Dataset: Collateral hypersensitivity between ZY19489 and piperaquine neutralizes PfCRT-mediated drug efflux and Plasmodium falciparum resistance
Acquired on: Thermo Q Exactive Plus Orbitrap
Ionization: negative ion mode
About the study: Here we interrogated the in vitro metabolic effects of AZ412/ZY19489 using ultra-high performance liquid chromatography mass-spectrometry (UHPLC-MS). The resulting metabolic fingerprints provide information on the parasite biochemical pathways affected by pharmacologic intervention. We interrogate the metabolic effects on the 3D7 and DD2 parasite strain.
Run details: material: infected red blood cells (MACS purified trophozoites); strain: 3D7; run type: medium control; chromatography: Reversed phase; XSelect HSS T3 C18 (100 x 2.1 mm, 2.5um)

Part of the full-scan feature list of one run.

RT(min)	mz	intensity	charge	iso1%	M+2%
11.18	141.017	1.5e6	-	-	-
11.22	159.103	1.0e6	-	-	-
11.31	159.103	1.1e6	-	-	-
11.43	141.017	1.6e6	-	-	-
11.43	159.103	1.2e6	-	-	-
11.46	218.140	6.8e5	-	-	-
11.51	218.140	7.0e5	-	-	-
11.60	141.017	1.6e6	-	-	-
11.63	141.017	1.5e6	-	-	-
11.82	159.103	1.2e6	-	-	-
11.87	141.017	1.7e6	-	-	-
11.88	218.140	9.8e5	-	-	-
11.91	159.103	1.3e6	-	-	-
11.92	141.017	1.8e6	-	-	-
11.97	159.103	1.2e6	-	-	-
12.03	218.104	2.2e6	1	10	1
12.04	159.103	1.3e6	-	-	-
12.04	177.041	6.5e5	1	7	-
12.12	141.017	1.7e6	-	-	-
12.12	233.104	8.0e5	1	11	-
12.22	141.017	1.8e6	-	-	-
12.22	159.103	1.3e6	-	-	-
12.25	159.103	1.3e6	-	-	-
12.32	159.103	1.3e6	-	-	-
12.40	159.103	1.3e6	-	-	-
12.43	121.030	1.0e6	1	7	-
12.51	159.103	1.4e6	-	-	-
12.55	159.103	1.3e6	-	-	-
12.55	218.140	1.1e6	1	11	-
12.62	218.140	1.1e6	-	-	-
12.69	141.017	2.3e6	-	-	-
12.69	159.103	1.4e6	-	-	-
12.75	177.041	7.1e5	1	6	-
12.76	217.004	9.5e5	1	7	-
12.80	159.103	1.4e6	-	-	-
12.84	159.103	1.4e6	-	-	-
12.86	141.017	1.8e6	-	-	-
12.91	217.004	8.3e5	-	-	-
12.93	141.017	1.8e6	-	-	-
12.98	159.103	1.3e6	-	-	-
